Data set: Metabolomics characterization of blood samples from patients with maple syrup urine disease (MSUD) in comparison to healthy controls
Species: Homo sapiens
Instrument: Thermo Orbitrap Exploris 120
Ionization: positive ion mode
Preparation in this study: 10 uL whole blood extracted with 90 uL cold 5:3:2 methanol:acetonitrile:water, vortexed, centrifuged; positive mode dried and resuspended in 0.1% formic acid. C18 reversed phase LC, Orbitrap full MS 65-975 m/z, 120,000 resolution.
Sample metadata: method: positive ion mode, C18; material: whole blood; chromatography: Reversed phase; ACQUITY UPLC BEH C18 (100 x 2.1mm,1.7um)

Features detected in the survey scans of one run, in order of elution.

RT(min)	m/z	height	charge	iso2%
5.16	104.061	2.4e6	-	-
5.17	170.057	8.4e5	-	-
5.18	74.033	4.3e6	-	-
5.18	242.057	1.4e6	-	-
5.18	94.065	1.1e6	-	-
5.19	88.076	6.9e6	-	-
5.19	323.217	2.3e6	-	-
5.20	94.049	9.6e5	-	-
5.21	102.092	1.4e7	-	-
5.21	186.061	1.3e6	-	-
5.22	84.067	2.5e6	-	-
5.22	118.035	1.5e6	-	-
5.22	333.201	8.5e5	-	-
5.23	94.065	1.0e6	-	-
5.23	145.017	7.7e5	-	-
5.24	238.089	6.2e6	1	-
5.24	153.039	1.4e6	-	-
5.25	102.092	1.2e7	-	-
5.25	171.149	7.3e6	1	-
5.25	94.028	1.1e6	-	-
5.25	151.001	8.1e5	-	-
5.26	100.025	1.3e7	-	-
5.27	82.014	1.4e7	-	-
5.28	775.747	9.2e5	3	-
5.31	252.108	9.6e5	-	-
5.31	216.195	9.6e5	-	-
5.32	117.991	2.4e6	-	-
5.32	82.551	8.5e5	-	-
5.32	95.047	1.8e6	-	-
5.32	115.012	1.4e6	-	-
5.34	103.112	8.6e6	-	-
5.34	125.038	5.7e6	-	-
5.34	94.028	1.1e6	-	-
5.34	151.001	9.5e5	-	-
5.36	88.112	1.3e7	-	-
5.36	194.117	1.1e6	-	-
5.36	329.004	9.5e5	-	-
5.36	309.974	8.3e5	-	-
5.36	299.945	8.0e5	-	-
5.36	114.074	7.8e6	1	-
5.36	398.282	1.4e6	-	-
5.37	102.092	1.3e7	-	-
5.37	113.076	1.2e6	-	-
5.37	301.140	8.5e5	-	-
5.38	210.128	1.7e6	-	-
5.39	174.185	1.5e6	-	-
5.40	419.260	1.1e7	1	-
5.40	397.279	6.2e6	-	-
5.40	435.235	2.2e6	1	-
5.40	119.988	1.1e6	-	-
5.40	92.043	1.0e6	-	-
5.40	112.566	8.6e5	-	-
5.41	415.309	3.5e6	-	-
5.41	186.044	1.3e6	-	-
5.41	111.550	7.9e5	-	-
5.42	83.086	7.0e6	-	-
5.43	71.030	3.1e6	-	-
5.43	84.096	2.3e6	-	-
5.43	306.263	2.7e6	1	-
5.43	84.067	2.5e6	-	-
5.44	129.020	4.5e6	-	-
5.44	218.983	1.5e6	-	-
5.45	100.025	1.3e7	-	-
5.45	317.189	6.2e6	1	-
5.45	581.815	1.0e6	-	-
5.45	82.524	8.2e5	-	-
5.46	88.112	1.3e7	-	-
5.46	94.065	1.2e6	-	-
5.47	167.013	2.0e6	-	-
5.47	231.970	1.8e6	-	-
5.48	102.092	1.3e7	-	-
5.49	102.034	2.2e6	-	-
5.49	95.086	8.3e5	-	-
5.49	463.286	8.0e5	-	-
5.50	223.092	8.3e5	-	-
5.51	243.997	1.4e6	-	-
5.52	275.119	1.9e6	-	-
5.54	102.092	1.3e7	-	-
5.54	94.049	1.0e6	-	-
5.55	163.039	5.1e6	1	-
5.55	83.015	2.3e6	-	-
5.56	74.033	5.4e6	-	-
5.56	119.055	2.0e6	-	-
5.57	84.078	2.4e6	-	-
5.57	99.980	1.3e6	-	-
5.57	89.545	1.1e6	-	-
5.57	111.020	8.2e5	-	-
5.57	101.025	1.9e6	-	-
5.57	180.045	1.3e6	-	-
5.57	130.074	1.0e6	-	-
5.57	203.130	8.7e5	-	-
5.58	102.022	2.4e6	-	-
5.59	170.063	2.3e6	-	-
5.59	94.029	1.4e6	-	-
5.59	148.051	1.4e6	-	-
5.59	82.524	1.0e6	-	-
5.59	151.001	9.3e5	-	-
5.59	190.101	7.8e5	-	-
5.60	171.070	4.3e6	-	-
5.60	178.048	2.7e6	-	-
5.60	151.028	1.1e6	-	-
5.60	882.890	8.3e5	2	-
5.61	612.266	5.7e6	2	-
5.61	623.253	1.5e6	2	-
5.61	277.016	1.1e6	-	-
5.61	398.204	9.4e5	-	-
5.61	179.068	8.4e5	-	-
5.61	162.079	8.4e5	-	-
5.61	95.546	2.8e6	-	-
5.61	596.587	9.6e5	3	-
5.61	251.001	9.5e5	-	-
5.61	113.108	8.8e5	-	-
5.62	141.051	4.1e6	-	-
5.62	122.097	9.6e5	-	-
5.63	74.033	5.4e6	-	-
5.63	83.036	1.4e6	-	-
5.63	207.107	1.2e6	-	-
5.63	170.075	1.1e6	-	-
5.63	152.032	1.0e6	-	-
5.63	280.162	9.8e5	-	-
5.63	425.223	7.8e5	-	-
5.64	91.543	5.6e6	-	-
5.64	160.082	5.5e6	-	-
5.64	276.014	4.2e6	-	-
5.64	172.070	1.9e6	-	-
5.64	173.067	1.6e6	-	-
5.64	82.551	9.7e5	-	-
5.64	108.081	7.7e5	-	-
5.64	130.017	5.2e6	-	-
5.64	159.017	2.3e6	-	-
5.64	267.012	2.1e6	-	-
5.64	139.527	2.0e6	-	-
5.64	295.045	1.8e6	-	-
5.64	243.000	1.4e6	-	-
5.64	92.542	1.0e6	-	-
5.64	233.968	9.3e5	-	-
5.64	170.057	9.2e5	-	-
5.64	258.981	8.5e5	-	-
5.65	187.081	1.7e6	-	-
5.65	83.540	1.6e6	-	-
5.65	141.113	9.8e5	-	-
5.66	100.025	1.3e7	-	-
5.66	111.010	4.4e6	-	-
5.66	223.989	2.5e6	-	-
5.67	102.092	1.2e7	-	-
5.67	147.050	8.4e6	-	-
5.67	129.040	5.5e6	1	-
5.67	191.094	3.0e6	-	-
5.67	84.012	2.4e6	-	-
5.67	117.040	2.2e6	-	-
5.67	151.028	1.3e6	-	-
5.68	284.046	1.2e7	1	-
5.68	188.077	6.1e6	-	-
5.68	168.050	2.6e6	-	-
5.68	82.551	9.6e5	-	-
5.68	143.048	9.6e5	-	-
5.68	82.535	8.9e5	-	-
5.68	151.096	8.0e5	-	-
5.68	170.108	8.0e5	-	-
5.68	241.999	4.8e6	-	-
5.68	303.077	4.6e6	-	-
5.68	261.030	2.9e6	-	-
5.68	305.074	1.4e6	-	-
5.68	243.020	1.2e6	-	-
5.68	263.028	9.6e5	-	-
5.68	170.047	9.4e5	-	-
5.69	266.016	2.2e6	-	-
5.69	262.031	9.0e5	-	-
5.69	200.973	8.4e5	-	-
5.69	309.974	8.4e5	-	-
5.70	83.039	7.4e6	-	-
5.70	104.061	3.3e6	-	-
5.70	331.216	3.3e6	-	-
5.70	92.053	2.2e6	-	-
5.70	190.098	2.1e6	-	-
5.70	150.112	1.3e6	-	-
5.70	99.029	1.3e6	-	-
5.70	141.056	1.1e6	-	-
5.70	303.044	8.3e5	-	-
5.71	74.531	6.9e6	-	-
5.71	112.006	4.2e6	-	-
5.71	286.043	3.3e6	-	-
5.71	84.038	1.5e6	-	-
5.71	148.097	9.6e5	-	-
5.72	104.560	4.4e6	-	-
5.72	89.071	1.3e6	-	-
5.72	139.028	9.5e5	-	-
5.72	84.067	2.5e6	-	-
5.72	304.078	1.4e6	-	-
5.72	88.022	1.1e6	-	-
5.73	160.551	8.6e5	-	-
5.73	92.044	7.6e5	-	-
5.74	218.121	1.8e6	-	-
5.75	161.014	1.4e6	-	-
5.75	292.180	1.3e6	-	-
5.75	591.360	1.4e6	-	-
5.76	635.385	1.0e6	-	-
5.76	221.138	8.4e5	-	-
5.77	167.994	2.2e6	-	-
5.77	89.507	8.3e5	-	-
